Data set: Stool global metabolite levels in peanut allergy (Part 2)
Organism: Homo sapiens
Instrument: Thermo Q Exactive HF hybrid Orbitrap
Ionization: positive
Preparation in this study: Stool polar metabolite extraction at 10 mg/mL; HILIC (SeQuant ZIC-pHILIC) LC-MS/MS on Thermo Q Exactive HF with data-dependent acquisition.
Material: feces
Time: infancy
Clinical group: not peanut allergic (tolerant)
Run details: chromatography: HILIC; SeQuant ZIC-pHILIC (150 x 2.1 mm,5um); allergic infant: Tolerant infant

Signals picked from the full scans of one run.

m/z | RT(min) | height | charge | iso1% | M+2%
128.0710 | 19.63 | 2.8e5 | - | - | -
121.0653 | 19.65 | 2.1e5 | - | - | -
228.1458 | 19.73 | 3.3e5 | - | - | -
255.0982 | 19.73 | 1.4e5 | - | - | -
90.0556 | 19.75 | 9.8e4 | - | - | -
234.0776 | 19.78 | 2.0e5 | - | - | -
213.0988 | 19.78 | 1.7e5 | - | - | -
228.1464 | 19.84 | 1.1e5 | - | - | -
103.1235 | 19.91 | 3.6e5 | 1 | 3 | -
234.0774 | 19.93 | 1.3e5 | - | - | -
121.0652 | 19.97 | 5.6e5 | 1 | 2 | -
130.0868 | 19.97 | 1.6e5 | - | - | -
189.1603 | 19.97 | 1.2e5 | - | - | -
146.9808 | 20.01 | 2.9e5 | - | - | -
138.0747 | 20.04 | 2.2e5 | - | - | -
234.0776 | 20.08 | 1.0e5 | - | - | -
96.9579 | 20.10 | 1.8e5 | - | - | -
101.1160 | 20.10 | 1.1e5 | - | - | -
123.0408 | 20.10 | 9.9e4 | - | - | -
175.1607 | 20.21 | 1.0e5 | - | - | -
73.0656 | 20.23 | 9.9e4 | - | - | -
184.1244 | 20.33 | 3.2e5 | - | - | -
187.1192 | 20.33 | 2.7e5 | 1 | 7 | -
176.1164 | 20.33 | 2.6e5 | - | - | -
188.1760 | 20.33 | 2.2e5 | - | - | -
146.9807 | 20.44 | 2.3e5 | - | - | -
175.0775 | 20.44 | 9.7e4 | - | - | -
213.0987 | 20.46 | 1.4e5 | - | - | -
202.1302 | 20.68 | 2.6e5 | - | - | -
123.0409 | 20.68 | 1.0e5 | - | - | -
145.1339 | 20.75 | 2.1e5 | 1 | 7 | -
271.1502 | 20.75 | 1.6e5 | 1 | 9 | -
245.1429 | 20.75 | 1.2e5 | - | - | -
116.0712 | 20.75 | 1.2e5 | - | - | -
132.1023 | 20.81 | 3.9e5 | - | - | -
271.1516 | 20.90 | 2.1e5 | - | - | -
271.1518 | 20.98 | 1.7e5 | - | - | -
136.9502 | 21.07 | 1.3e5 | - | - | -
203.9560 | 21.18 | 2.4e5 | - | - | -
136.9502 | 21.18 | 1.5e5 | - | - | -
123.0408 | 21.59 | 1.2e5 | - | - | -
132.1025 | 21.61 | 3.6e5 | - | - | -
164.0672 | 21.61 | 1.5e5 | 1 | 8 | 9
145.1338 | 21.63 | 1.6e5 | - | - | -
213.0988 | 21.68 | 1.2e5 | - | - | -
133.1169 | 21.76 | 1.2e5 | 1 | 7 | -
213.0984 | 21.94 | 1.1e5 | 1 | 10 | 3
147.5875 | 21.98 | 2.0e5 | - | - | -
100.1127 | 22.26 | 1.6e5 | - | - | -
203.9560 | 22.28 | 2.4e5 | - | - | -
162.9293 | 22.39 | 4.3e5 | - | - | -
99.0923 | 22.45 | 1.5e5 | - | - | -
213.0987 | 22.45 | 1.4e5 | - | - | -
146.9806 | 22.66 | 3.2e5 | - | - | -
136.9502 | 22.88 | 1.6e5 | - | - | -
213.0988 | 22.90 | 1.5e5 | - | - | -
234.0778 | 22.90 | 1.0e5 | - | - | -
74.0608 | 23.26 | 1.7e5 | - | - | -
132.1023 | 23.33 | 3.7e5 | - | - | -
234.0779 | 23.50 | 1.2e5 | - | - | -
130.0980 | 23.55 | 1.1e5 | - | - | -
234.0776 | 23.67 | 1.2e5 | - | - | -
123.0409 | 23.82 | 1.5e5 | - | - | -
202.9219 | 23.97 | 6.2e5 | - | - | -
203.9560 | 23.97 | 2.2e5 | - | - | -
213.0987 | 24.06 | 1.8e5 | - | - | -
234.0776 | 24.06 | 1.7e5 | - | - | -
73.0656 | 24.08 | 1.2e5 | - | - | -
140.0216 | 24.13 | 1.1e5 | - | - | -
234.0777 | 24.21 | 1.7e5 | - | - | -
119.0401 | 24.34 | 1.1e5 | - | - | -
145.0845 | 24.45 | 2.6e5 | - | - | -
234.0776 | 24.59 | 2.2e5 | 1 | 6 | -
136.9502 | 24.61 | 1.3e5 | - | - | -
203.9561 | 24.65 | 2.2e5 | - | - | -
136.9502 | 24.74 | 1.5e5 | - | - | -
234.0777 | 24.82 | 1.8e5 | - | - | -
119.0401 | 24.82 | 1.2e5 | - | - | -
268.8921 | 24.82 | 1.2e5 | - | - | -
203.9560 | 24.84 | 1.8e5 | - | - | -
145.0845 | 24.95 | 1.4e5 | - | - | -
143.0400 | 25.00 | 1.5e5 | - | - | -
203.9561 | 25.52 | 1.2e5 | - | - | -
213.0987 | 25.54 | 1.6e5 | - | - | -
203.9561 | 25.89 | 1.1e5 | - | - | -
274.9111 | 26.28 | 1.3e5 | - | - | -
274.9362 | 26.30 | 3.2e5 | - | - | -
296.9183 | 26.32 | 2.9e5 | 1 | 3 | -
96.9579 | 26.32 | 2.4e5 | - | - | -
358.9198 | 26.32 | 1.2e5 | - | - | -
203.9562 | 26.34 | 1.5e5 | - | - | -
274.9092 | 26.34 | 1.3e5 | - | - | -
318.9013 | 26.34 | 1.2e5 | - | - | -
234.0776 | 26.36 | 4.4e5 | - | - | -
147.9985 | 26.36 | 1.0e5 | - | - | -
358.9168 | 26.38 | 1.2e5 | - | - | -
203.9560 | 26.40 | 1.5e5 | - | - | -
318.8986 | 26.40 | 1.1e5 | - | - | -
146.9807 | 26.81 | 2.1e5 | - | - | -
234.9187 | 26.91 | 1.0e5 | - | - | -
180.0448 | 27.11 | 5.0e5 | - | - | -
202.9219 | 27.11 | 4.9e5 | - | - | -
119.0400 | 27.11 | 1.7e5 | - | - | -
164.0673 | 27.11 | 9.8e4 | - | - | -
143.0400 | 27.18 | 1.9e5 | - | - | -
74.0608 | 27.20 | 1.6e5 | - | - | -
116.0823 | 27.22 | 1.6e5 | - | - | -
86.9093 | 27.26 | 1.8e5 | - | - | -
119.0401 | 27.26 | 1.6e5 | - | - | -
84.9120 | 27.29 | 5.0e5 | - | - | -
184.9204 | 27.29 | 1.9e5 | - | - | -
213.0987 | 27.29 | 1.8e5 | - | - | -
200.8944 | 27.40 | 1.2e5 | - | - | -
94.9467 | 27.63 | 1.1e5 | - | - | -
122.9460 | 27.69 | 1.9e5 | - | - | -
438.7863 | 27.72 | 1.3e5 | - | - | -
250.8423 | 27.72 | 1.1e5 | - | - | -
216.8682 | 27.74 | 4.8e5 | - | - | -
232.8421 | 27.74 | 4.0e5 | - | - | -
376.7861 | 27.74 | 1.6e5 | - | - | -
144.0812 | 27.74 | 1.0e5 | - | - | -
322.8564 | 27.74 | 1.0e5 | - | - | -
298.8121 | 27.74 | 1.0e5 | - | - | -
338.8318 | 27.76 | 5.7e5 | 1 | 2 | 23
276.8316 | 27.76 | 5.1e5 | 1 | 3 | 20
194.8773 | 27.76 | 3.6e5 | 1 | 4 | 10
180.8718 | 27.76 | 1.4e5 | - | - | -
438.7903 | 27.76 | 1.3e5 | - | - | -
238.8761 | 27.78 | 2.6e5 | - | - | -
86.0971 | 27.78 | 2.0e5 | - | - | -
376.7893 | 27.78 | 1.4e5 | - | - | -
314.7860 | 27.78 | 1.3e5 | - | - | -
243.9816 | 27.78 | 1.0e5 | - | - | -
260.8565 | 27.78 | 1.0e5 | - | - | -
238.8752 | 27.80 | 2.1e5 | - | - | -
146.9808 | 27.80 | 1.2e5 | - | - | -
243.9798 | 27.82 | 1.3e5 | - | - | -
94.9139 | 27.82 | 1.1e5 | - | - | -
213.0988 | 27.84 | 1.3e5 | - | - | -
94.9133 | 27.88 | 1.2e5 | - | - | -
112.9318 | 27.94 | 1.4e5 | - | - | -
144.0813 | 27.96 | 1.0e5 | - | - | -
153.9581 | 28.00 | 4.2e5 | - | - | -
132.1023 | 28.00 | 2.1e5 | - | - | -
112.9319 | 28.00 | 1.2e5 | - | - | -
200.8942 | 28.20 | 1.3e5 | - | - | -
146.9808 | 28.22 | 1.3e5 | - | - | -
200.8945 | 28.28 | 1.2e5 | - | - | -
146.9807 | 28.33 | 1.5e5 | - | - | -
184.9203 | 28.40 | 1.3e5 | - | - | -
74.0608 | 28.55 | 1.5e5 | - | - | -
250.0513 | 28.55 | 1.4e5 | - | - | -
118.0867 | 28.80 | 2.4e5 | 1 | 4 | -
203.9561 | 28.84 | 1.5e5 | - | - | -
123.0409 | 28.90 | 1.2e5 | - | - | -
123.0408 | 29.05 | 1.1e5 | - | - | -
214.0910 | 29.08 | 1.0e5 | - | - | -
136.9502 | 29.10 | 1.2e5 | - | - | -
146.9807 | 29.30 | 1.4e5 | - | - | -
136.9502 | 29.30 | 1.3e5 | - | - | -
214.0911 | 29.39 | 1.1e5 | - | - | -
136.9502 | 29.63 | 1.4e5 | - | - | -
